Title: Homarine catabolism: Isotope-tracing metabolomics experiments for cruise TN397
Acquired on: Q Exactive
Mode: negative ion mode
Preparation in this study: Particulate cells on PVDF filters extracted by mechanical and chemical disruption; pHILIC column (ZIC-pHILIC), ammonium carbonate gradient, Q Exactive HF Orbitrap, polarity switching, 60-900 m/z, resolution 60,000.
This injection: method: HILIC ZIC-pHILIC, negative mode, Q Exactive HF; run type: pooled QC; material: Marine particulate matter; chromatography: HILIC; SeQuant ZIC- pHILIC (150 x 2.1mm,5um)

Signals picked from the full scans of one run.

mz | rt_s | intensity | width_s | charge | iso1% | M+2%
87.0440 | 389 | 4.6e5 | 200 | - | - | -
369.0610 | 389 | 1.4e5 | 21 | - | - | -
215.0094 | 389 | 6.8e4 | 7 | - | - | -
78.9656 | 389 | 5.7e4 | 7 | - | - | -
61.0367 | 391 | 9.5e4 | 35 | - | - | -
293.1762 | 391 | 6.1e4 | 27 | - | - | -
165.0186 | 391 | 8.3e4 | 7 | - | - | -
129.0183 | 391 | 4.9e4 | 10 | - | - | -
172.0621 | 392 | 5.6e5 | 5 | - | - | -
149.0460 | 392 | 5.5e5 | 6 | - | - | -
112.0397 | 392 | 5.4e5 | 5 | - | - | -
138.0663 | 392 | 5.3e5 | 9 | - | - | -
202.0731 | 392 | 5.3e5 | 4 | - | - | -
173.0825 | 392 | 5.2e5 | 6 | - | - | -
146.0714 | 392 | 5.2e5 | 6 | - | - | -
96.0556 | 392 | 5.2e5 | 6 | - | - | -
189.0776 | 392 | 5.1e5 | 4 | - | - | -
93.0083 | 392 | 5.0e5 | 9 | - | - | -
200.0937 | 392 | 5.0e5 | 4 | - | - | -
160.0620 | 392 | 4.7e5 | 5 | - | - | -
119.0240 | 392 | 4.6e5 | 5 | - | - | -
84.0192 | 392 | 4.5e5 | 9 | - | - | -
121.0397 | 392 | 4.3e5 | 10 | - | - | -
94.0399 | 392 | 4.3e5 | 4 | - | - | -
144.0558 | 392 | 4.0e5 | 10 | - | - | -
126.0663 | 392 | 3.8e5 | 3 | - | - | -
112.0505 | 392 | 3.8e5 | 4 | - | - | -
116.0243 | 392 | 3.7e5 | 29 | - | - | -
161.0460 | 392 | 3.6e5 | 5 | - | - | -
178.0615 | 392 | 3.5e5 | 5 | - | - | -
94.0035 | 392 | 3.4e5 | 4 | - | - | -
225.0891 | 392 | 3.4e5 | 4 | - | - | -
184.0622 | 392 | 3.2e5 | 6 | - | - | -
162.0777 | 392 | 3.2e5 | 6 | - | - | -
125.0346 | 392 | 3.2e5 | 6 | - | - | -
137.0458 | 392 | 3.2e5 | 4 | - | - | -
133.0397 | 392 | 3.2e5 | 5 | - | - | -
190.0729 | 392 | 3.1e5 | 5 | - | - | -
119.0479 | 392 | 3.0e5 | 3 | - | - | -
117.0196 | 392 | 3.0e5 | 3 | - | - | -
161.0824 | 392 | 3.0e5 | 9 | - | - | -
192.0886 | 392 | 2.9e5 | 5 | - | - | -
191.0933 | 392 | 2.9e5 | 4 | - | - | -
151.0616 | 392 | 2.9e5 | 6 | - | - | -
98.0348 | 392 | 2.9e5 | 5 | - | - | -
113.0345 | 392 | 2.8e5 | 5 | - | - | -
216.0888 | 392 | 2.8e5 | 5 | - | - | -
140.0456 | 392 | 2.7e5 | 5 | - | - | -
160.0508 | 392 | 2.7e5 | 6 | - | - | -
119.0604 | 392 | 2.7e5 | 4 | - | - | -
139.0503 | 392 | 2.6e5 | 5 | - | - | -
127.0502 | 392 | 2.6e5 | 5 | - | - | -
146.0350 | 392 | 2.6e5 | 6 | - | - | -
137.0347 | 392 | 2.6e5 | 9 | - | - | -
173.0461 | 392 | 2.6e5 | 5 | - | - | -
104.0243 | 392 | 2.6e5 | 9 | - | - | -
158.0463 | 392 | 2.5e5 | 4 | - | - | -
154.0612 | 392 | 2.4e5 | 5 | - | - | -
187.0618 | 392 | 2.3e5 | 6 | - | - | -
165.0774 | 392 | 2.3e5 | 5 | - | - | -
174.0665 | 392 | 2.3e5 | 5 | - | - | -
149.0824 | 392 | 2.2e5 | 5 | - | - | -
152.0456 | 392 | 2.2e5 | 6 | - | - | -
164.0821 | 392 | 2.2e5 | 5 | - | - | -
174.0778 | 392 | 2.1e5 | 9 | - | - | -
80.0242 | 392 | 2.1e5 | 9 | - | - | -
148.0619 | 392 | 2.1e5 | 9 | - | - | -
139.0615 | 392 | 2.1e5 | 5 | - | - | -
213.0892 | 392 | 2.0e5 | 5 | - | - | -
239.1053 | 392 | 2.0e5 | 4 | - | - | -
201.0778 | 392 | 2.0e5 | 4 | - | - | -
115.0502 | 392 | 2.0e5 | 5 | - | - | -
193.0727 | 392 | 2.0e5 | 4 | - | - | -
201.0890 | 392 | 2.0e5 | 5 | - | - | -
215.1045 | 392 | 1.9e5 | 4 | - | - | -
138.0300 | 392 | 1.9e5 | 6 | - | - | -
164.0457 | 392 | 1.8e5 | 9 | - | - | -
125.0710 | 392 | 1.7e5 | 5 | - | - | -
178.0726 | 392 | 1.7e5 | 4 | - | - | -
199.0733 | 392 | 1.7e5 | 5 | - | - | -
188.0572 | 392 | 1.7e5 | 5 | - | - | -
151.0504 | 392 | 1.7e5 | 4 | - | - | -
204.0886 | 392 | 1.7e5 | 6 | - | - | -
203.0933 | 392 | 1.7e5 | 8 | - | - | -
146.0463 | 392 | 1.6e5 | 6 | - | - | -
119.0353 | 392 | 1.6e5 | 6 | - | - | -
191.0569 | 392 | 1.6e5 | 5 | - | - | -
143.0816 | 392 | 1.6e5 | 3 | - | - | -
108.0322 | 392 | 1.6e5 | 5 | - | - | -
93.0195 | 392 | 1.6e5 | 5 | - | - | -
176.0823 | 392 | 1.6e5 | 9 | - | - | -
228.0887 | 392 | 1.5e5 | 4 | - | - | -
123.0189 | 392 | 1.5e5 | 7 | - | - | -
150.0300 | 392 | 1.5e5 | 7 | - | - | -
152.0821 | 392 | 1.5e5 | 4 | - | - | -
155.0354 | 392 | 1.4e5 | 9 | - | - | -
255.0998 | 392 | 1.4e5 | 3 | - | - | -
200.0572 | 392 | 1.4e5 | 6 | - | - | -
137.0710 | 392 | 1.4e5 | 8 | - | - | -
164.0570 | 392 | 1.4e5 | 11 | - | - | -
141.0659 | 392 | 1.3e5 | 4 | - | - | -
158.0715 | 392 | 1.3e5 | 9 | - | - | -
99.0552 | 392 | 1.3e5 | 9 | - | - | -
210.0782 | 392 | 1.2e5 | 10 | - | - | -
227.1049 | 392 | 1.2e5 | 8 | - | - | -
110.0236 | 392 | 1.2e5 | 18 | - | - | -
187.0732 | 392 | 1.2e5 | 20 | - | - | -
180.0772 | 392 | 1.1e5 | 6 | - | - | -
126.0298 | 392 | 1.1e5 | 10 | - | - | -
169.0512 | 392 | 1.1e5 | 20 | - | - | -
199.0619 | 392 | 1.1e5 | 8 | - | - | -
217.0840 | 392 | 1.1e5 | 6 | - | - | -
143.0353 | 392 | 1.1e5 | 6 | - | - | -
117.0447 | 392 | 1.1e5 | 4 | - | - | -
207.0881 | 392 | 1.0e5 | 4 | - | - | -
125.0457 | 392 | 1.0e5 | 4 | - | - | -
101.0345 | 392 | 9.9e4 | 29 | - | - | -
176.0571 | 392 | 9.7e4 | 15 | - | - | -
230.1046 | 392 | 9.5e4 | 37 | - | - | -
214.1092 | 392 | 9.5e4 | 6 | - | - | -
243.0998 | 392 | 8.4e4 | 15 | - | - | -
218.1045 | 392 | 8.3e4 | 11 | - | - | -
179.0932 | 392 | 8.2e4 | 8 | - | - | -
153.0774 | 392 | 7.5e4 | 8 | - | - | -
61.0430 | 392 | 7.2e4 | 5 | - | - | -
242.1044 | 392 | 6.5e4 | 16 | - | - | -
199.1699 | 392 | 5.1e4 | 9 | - | - | -
96.9589 | 393 | 5.3e5 | 6 | - | - | -
69.0082 | 393 | 3.3e5 | 12 | - | - | -
98.0236 | 393 | 2.8e5 | 23 | - | - | -
96.0080 | 393 | 1.4e5 | 6 | - | - | -
96.0443 | 393 | 8.0e4 | 26 | - | - | -
112.0141 | 393 | 7.8e4 | 9 | - | - | -
129.0377 | 394 | 3.1e5 | 20 | - | - | -
103.0389 | 394 | 6.6e4 | 19 | - | - | -
61.0174 | 395 | 4.5e5 | 6 | - | - | -
243.0622 | 395 | 2.8e5 | 22 | - | - | -
124.0587 | 395 | 5.9e4 | 8 | - | - | -
228.0696 | 396 | 5.0e4 | 6 | - | - | -
88.9869 | 397 | 6.2e4 | 6 | - | - | -
65.9974 | 398 | 3.2e5 | 18 | - | - | -
107.0369 | 398 | 1.5e5 | 16 | - | - | -
85.0395 | 398 | 1.3e5 | 6 | - | - | -
76.0028 | 398 | 1.3e5 | 6 | - | - | -
61.0043 | 398 | 8.5e4 | 40 | - | - | -
211.0734 | 398 | 8.1e4 | 13 | - | - | -
221.1544 | 398 | 5.9e4 | 24 | - | - | -
336.3278 | 398 | 5.1e4 | 13 | - | - | -
189.0886 | 400 | 5.1e4 | 9 | - | - | -
155.0012 | 402 | 5.6e4 | 8 | - | - | -
61.0175 | 403 | 4.1e5 | 6 | - | - | -
199.1699 | 403 | 6.0e4 | 15 | - | - | -
109.0048 | 404 | 7.3e4 | 22 | - | - | -
139.0157 | 405 | 3.1e5 | 26 | - | - | -
77.9684 | 405 | 5.5e4 | 36 | - | - | -
148.0429 | 406 | 1.3e5 | 26 | - | - | -
90.9702 | 406 | 5.3e4 | 5 | - | - | -
146.0463 | 407 | 5.6e4 | 4 | - | - | -
171.1384 | 408 | 4.7e4 | 25 | - | - | -
215.0094 | 408 | 4.4e4 | 21 | - | - | -
214.0807 | 409 | 5.3e4 | 16 | - | - | -
151.0504 | 410 | 5.3e4 | 13 | - | - | -
78.9656 | 411 | 6.3e4 | 21 | - | - | -
473.2825 | 411 | 5.1e4 | 5 | - | - | -
172.9572 | 412 | 1.8e5 | 49 | - | - | -
103.0390 | 412 | 6.4e4 | 11 | - | - | -
68.0242 | 413 | 8.2e4 | 6 | - | - | -
117.0447 | 413 | 6.6e4 | 15 | - | - | -
115.0138 | 413 | 4.6e4 | 10 | - | - | -
228.0698 | 413 | 4.4e4 | 9 | - | - | -
108.0556 | 413 | 3.2e5 | 27 | - | - | -
117.0192 | 413 | 7.8e4 | 36 | - | - | -
100.0029 | 413 | 7.2e4 | 68 | - | - | -
93.0276 | 413 | 6.2e4 | 33 | - | - | -
178.0727 | 413 | 4.8e4 | 8 | - | - | -
141.0659 | 413 | 4.5e4 | 12 | - | - | -
61.0174 | 414 | 4.7e5 | 5 | - | - | -
122.0349 | 415 | 4.7e5 | 7 | - | - | -
93.0083 | 415 | 4.1e5 | 13 | - | - | -
135.0302 | 415 | 3.8e5 | 19 | - | - | -
213.0891 | 415 | 8.8e4 | 11 | - | - | -
204.0886 | 415 | 8.3e4 | 11 | - | - | -
196.0624 | 415 | 7.9e4 | 13 | - | - | -
134.0588 | 415 | 7.1e4 | 7 | - | - | -
121.0590 | 415 | 7.0e4 | 14 | - | - | -
146.0544 | 415 | 6.5e4 | 17 | - | - | -
176.0571 | 415 | 6.2e4 | 5 | - | - | -
229.0843 | 415 | 6.1e4 | 7 | - | - | -
131.0434 | 415 | 5.0e4 | 15 | - | - | -
96.0444 | 415 | 4.9e4 | 8 | - | - | -
126.0663 | 415 | 4.8e4 | 16 | - | - | -
243.0998 | 415 | 4.8e4 | 14 | - | - | -
119.0478 | 415 | 4.7e4 | 8 | - | - | -
187.0732 | 415 | 4.6e4 | 16 | - | - | -
108.0320 | 415 | 4.6e4 | 8 | - | - | -
165.0186 | 416 | 8.1e4 | 40 | - | - | -
179.0568 | 416 | 7.3e4 | 16 | - | - | -
61.0430 | 416 | 6.1e4 | 9 | - | - | -
112.0141 | 416 | 5.8e4 | 26 | - | - | -
61.0271 | 417 | 9.6e4 | 22 | - | - | -
158.0715 | 418 | 7.9e4 | 13 | - | - | -
203.0932 | 418 | 7.5e4 | 29 | - | - | -
132.0193 | 418 | 4.7e4 | 9 | - | - | -
61.0175 | 419 | 4.7e5 | 6 | - | - | -
248.7664 | 419 | 5.9e4 | 10 | - | - | -
214.0798 | 420 | 9.2e4 | 13 | - | - | -
221.1545 | 420 | 4.9e4 | 6 | - | - | -
140.9852 | 420 | 4.5e4 | 7 | - | - | -
61.0266 | 421 | 9.8e4 | 16 | - | - | -
68.0242 | 421 | 7.1e4 | 8 | - | - | -
129.0547 | 421 | 7.0e4 | 33 | - | - | -
116.0342 | 421 | 5.7e4 | 10 | - | - | -
122.9746 | 421 | 5.4e4 | 6 | - | - | -
124.9168 | 421 | 4.7e4 | 5 | - | - | -
93.0195 | 422 | 7.0e4 | 11 | - | - | -
88.9869 | 422 | 4.7e4 | 18 | - | - | -
61.0006 | 423 | 5.4e5 | 32 | - | - | -
336.0794 | 423 | 6.8e4 | 31 | - | - | -
96.0192 | 423 | 6.4e4 | 6 | - | - | -
157.0114 | 423 | 5.5e4 | 27 | - | - | -
298.9567 | 424 | 1.3e5 | 26 | - | - | -
146.0454 | 424 | 8.9e4 | 17 | - | - | -
337.9062 | 424 | 4.8e4 | 8 | - | - | -
162.0413 | 425 | 2.3e5 | 32 | - | - | -
159.0292 | 425 | 1.3e5 | 14 | - | - | -
101.0345 | 425 | 6.0e4 | 26 | - | - | -
72.9919 | 426 | 1.1e5 | 9 | - | - | -
109.0508 | 426 | 6.8e4 | 15 | - | - | -
110.0237 | 426 | 6.2e4 | 21 | - | - | -
117.0447 | 427 | 4.7e4 | 6 | - | - | -
214.0799 | 430 | 1.2e5 | 6 | - | - | -
199.1699 | 430 | 5.9e4 | 22 | - | - | -
215.0094 | 430 | 5.1e4 | 14 | - | - | -
210.0783 | 430 | 4.7e4 | 7 | - | - | -
154.9465 | 431 | 6.0e4 | 29 | - | - | -
169.0511 | 431 | 5.1e4 | 5 | - | - | -
109.9409 | 433 | 1.0e5 | 74 | - | - | -
157.0113 | 434 | 5.7e4 | 5 | - | - | -
114.0550 | 434 | 4.6e4 | 8 | - | - | -
79.0289 | 434 | 5.4e4 | 8 | - | - | -
111.9364 | 434 | 5.2e4 | 16 | - | - | -
103.0389 | 435 | 4.5e4 | 7 | - | - | -
116.9275 | 436 | 1.1e5 | 17 | - | - | -
214.0802 | 436 | 8.4e4 | 18 | - | - | -
200.0937 | 437 | 6.2e4 | 19 | - | - | -
99.0552 | 437 | 4.7e4 | 9 | - | - | -
61.0368 | 438 | 9.7e4 | 13 | - | - | -
77.9684 | 438 | 7.2e4 | 15 | - | - | -
61.0430 | 438 | 6.1e4 | 13 | - | - | -
115.0291 | 438 | 4.6e4 | 5 | - | - | -
213.0733 | 439 | 9.6e4 | 14 | - | - | -
82.9598 | 439 | 7.2e4 | 81 | - | - | -
158.0715 | 439 | 5.6e4 | 10 | - | - | -
122.0349 | 440 | 3.6e5 | 27 | - | - | -
94.0393 | 440 | 4.9e4 | 6 | - | - | -
111.0553 | 441 | 3.4e5 | 32 | - | - | -
336.3277 | 441 | 5.2e4 | 26 | - | - | -
149.0540 | 441 | 4.6e4 | 5 | - | - | -
61.0046 | 443 | 7.8e4 | 8 | - | - | -
184.8222 | 443 | 7.4e4 | 10 | - | - | -
61.0041 | 444 | 1.1e5 | 47 | - | - | -
164.0822 | 444 | 6.3e4 | 11 | - | - | -
226.0834 | 444 | 5.7e4 | 17 | - | - | -
138.0219 | 444 | 8.5e4 | 11 | - | - | -
226.9286 | 444 | 5.6e4 | 8 | - | - | -
100.9845 | 445 | 1.1e5 | 11 | - | - | -
84.0272 | 445 | 9.4e4 | 5 | - | - | -
187.0618 | 445 | 8.2e4 | 5 | - | - | -
139.9371 | 446 | 1.3e5 | 46 | - | - | -
237.9093 | 448 | 3.5e5 | 15 | - | - | -
76.9868 | 448 | 3.3e5 | 11 | - | - | -
80.8772 | 448 | 2.2e5 | 14 | - | - | -
78.8807 | 448 | 1.9e5 | 16 | - | - | -
80.9534 | 448 | 1.5e5 | 14 | - | - | -
78.9541 | 448 | 1.3e5 | 18 | - | - | -
203.0822 | 448 | 1.1e5 | 13 | - | - | -
96.0080 | 449 | 1.0e5 | 26 | - | - | -
74.9926 | 449 | 8.7e4 | 13 | - | - | -
77.9684 | 451 | 7.8e4 | 7 | - | - | -
233.9134 | 452 | 3.6e5 | 13 | - | - | -
63.9994 | 452 | 1.4e5 | 57 | - | - | -
290.0071 | 452 | 1.2e5 | 41 | - | - | -
95.9749 | 452 | 9.9e4 | 61 | - | - | -
78.9045 | 452 | 9.7e4 | 36 | - | - | -
178.8435 | 453 | 2.7e5 | 45 | - | - | -
284.2678 | 453 | 8.0e4 | 12 | - | - | -
292.0048 | 453 | 1.1e5 | 35 | - | - | -
155.0817 | 454 | 7.1e4 | 8 | - | - | -
102.0549 | 455 | 2.4e5 | 42 | - | - | -
160.8422 | 455 | 1.6e5 | 30 | - | - | -
84.0272 | 455 | 8.1e4 | 37 | - | - | -
61.0270 | 456 | 1.3e5 | 10 | - | - | -
184.8223 | 456 | 1.1e5 | 24 | - | - | -
136.9475 | 456 | 8.4e4 | 25 | - | - | -
135.9699 | 456 | 6.2e4 | 13 | - | - | -
96.9763 | 457 | 5.2e5 | 198 | - | - | -
61.9981 | 457 | 1.8e5 | 50 | - | - | -
95.0603 | 457 | 8.8e4 | 13 | - | - | -
120.0192 | 457 | 6.7e4 | 7 | - | - | -
110.0237 | 457 | 5.5e4 | 10 | - | - | -
61.1154 | 458 | 3.1e5 | 20 | - | - | -
146.0351 | 458 | 7.4e4 | 6 | - | - | -
78.9305 | 459 | 1.1e5 | 35 | - | - | -
170.9963 | 459 | 5.1e4 | 7 | - | - | -
182.8243 | 460 | 2.1e5 | 30 | - | - | -
188.0929 | 460 | 6.6e4 | 7 | - | - | -
84.0192 | 461 | 1.3e5 | 30 | - | - | -
72.9919 | 461 | 1.3e5 | 8 | - | - | -
180.8263 | 461 | 1.1e5 | 24 | - | - | -
104.0242 | 461 | 9.2e4 | 10 | - | - | -
226.9268 | 462 | 7.1e4 | 29 | - | - | -
180.8414 | 463 | 2.6e5 | 41 | - | - | -
214.0801 | 463 | 1.1e5 | 26 | - | - | -
135.0302 | 463 | 8.3e4 | 9 | - | - | -
167.0569 | 464 | 1.9e5 | 117 | - | - | -
61.0367 | 464 | 1.2e5 | 23 | - | - | -
80.9020 | 464 | 1.1e5 | 42 | - | - | -
138.0300 | 464 | 1.0e5 | 16 | - | - | -
112.0394 | 464 | 7.8e4 | 9 | - | - | -
77.9684 | 464 | 7.2e4 | 7 | - | - | -
122.0349 | 465 | 5.5e5 | 4 | - | - | -
171.0669 | 465 | 5.1e5 | 6 | - | - | -
163.0617 | 465 | 4.9e5 | 15 | - | - | -
147.0667 | 465 | 4.2e5 | 4 | - | - | -
66.0085 | 465 | 4.0e5 | 7 | - | - | -
135.0667 | 465 | 3.7e5 | 4 | - | - | -
90.0086 | 465 | 3.7e5 | 4 | - | - | -
175.0618 | 465 | 3.5e5 | 4 | - | - | -
159.0668 | 465 | 3.1e5 | 16 | - | - | -
108.0556 | 465 | 2.9e5 | 5 | - | - | -
177.0775 | 465 | 2.7e5 | 6 | - | - | -
146.0715 | 465 | 2.6e5 | 6 | - | - | -
121.0397 | 465 | 2.5e5 | 4 | - | - | -
161.0460 | 465 | 2.3e5 | 5 | - | - | -
134.0714 | 465 | 2.3e5 | 8 | - | - | -
162.0665 | 465 | 2.1e5 | 6 | - | - | -
133.0397 | 465 | 2.1e5 | 5 | - | - | -
149.0460 | 465 | 2.0e5 | 13 | - | - | -
202.0730 | 465 | 2.0e5 | 7 | - | - | -
160.0621 | 465 | 1.9e5 | 10 | - | - | -
189.0776 | 465 | 1.9e5 | 10 | - | - | -
225.0893 | 465 | 1.7e5 | 6 | - | - | -
146.0351 | 465 | 1.5e5 | 12 | - | - | -
119.0240 | 465 | 1.5e5 | 10 | - | - | -
94.0287 | 465 | 1.4e5 | 25 | - | - | -
173.0461 | 465 | 1.3e5 | 20 | - | - | -
152.0457 | 465 | 1.2e5 | 16 | - | - | -
158.0465 | 465 | 1.1e5 | 8 | - | - | -
140.0456 | 465 | 9.9e4 | 11 | - | - | -
94.0400 | 465 | 8.5e4 | 7 | - | - | -
123.0189 | 465 | 7.6e4 | 9 | - | - | -
156.0559 | 465 | 7.4e4 | 6 | - | - | -
303.6813 | 466 | 1.6e5 | 17 | - | - | -
61.0270 | 466 | 1.2e5 | 20 | - | - | -
78.9544 | 466 | 1.2e5 | 15 | - | - | -
61.0431 | 466 | 7.8e4 | 13 | - | - | -
117.0910 | 466 | 6.6e4 | 8 | - | - | -
61.0011 | 466 | 5.2e5 | 8 | - | - | -
208.1100 | 466 | 1.7e5 | 24 | - | - | -
160.0508 | 466 | 1.0e5 | 28 | - | - | -
91.0389 | 466 | 7.4e4 | 28 | - | - | -
198.0781 | 468 | 1.5e5 | 14 | - | - | -
92.0494 | 468 | 1.5e5 | 18 | - | - | -
80.9289 | 468 | 1.3e5 | 33 | - | - | -
180.0521 | 468 | 7.9e4 | 8 | - | - | -
79.9561 | 468 | 6.5e4 | 24 | - | - | -
162.0776 | 468 | 9.9e4 | 24 | - | - | -
254.8820 | 469 | 5.6e5 | 22 | - | - | -
252.8842 | 469 | 5.1e5 | 19 | - | - | -
61.0360 | 469 | 1.6e5 | 37 | - | - | -
156.9969 | 469 | 1.4e5 | 10 | - | - | -
301.6833 | 469 | 1.0e5 | 60 | - | - | -
95.9750 | 470 | 1.1e5 | 46 | - | - | -
114.9353 | 470 | 7.4e4 | 27 | - | - | -
152.9950 | 471 | 2.6e5 | 8 | - | - | -
138.0663 | 471 | 2.5e5 | 17 | - | - | -
67.0289 | 471 | 2.0e5 | 16 | - | - | -
94.9127 | 471 | 9.1e4 | 10 | - | - | -
165.0774 | 471 | 6.1e4 | 14 | - | - | -
284.2677 | 472 | 7.0e4 | 25 | - | - | -
76.9868 | 473 | 3.7e5 | 16 | - | - | -
139.0157 | 473 | 2.0e5 | 21 | - | - | -
82.9598 | 473 | 8.2e4 | 17 | - | - | -
104.0243 | 473 | 7.2e4 | 6 | - | - | -
154.0866 | 473 | 6.3e4 | 17 | - | - | -
164.0458 | 473 | 6.1e4 | 6 | - | - | -
77.9684 | 473 | 5.3e4 | 7 | - | - | -
135.9700 | 474 | 9.7e4 | 8 | - | - | -
173.0924 | 474 | 7.8e4 | 23 | - | - | -
117.0188 | 474 | 6.2e4 | 25 | - | - | -
99.0440 | 474 | 4.4e4 | 10 | - | - | -
197.9954 | 475 | 1.7e5 | 15 | - | - | -
61.0269 | 475 | 1.3e5 | 15 | - | - | -
92.0324 | 475 | 8.8e4 | 33 | - | - | -
275.9242 | 475 | 8.1e4 | 9 | - | - | -
101.0233 | 475 | 6.8e4 | 28 | - | - | -
235.1213 | 475 | 6.6e4 | 21 | - | - | -
123.0666 | 475 | 5.3e4 | 6 | - | - | -
119.0604 | 476 | 7.5e4 | 33 | - | - | -
305.6794 | 476 | 6.5e4 | 19 | - | - | -
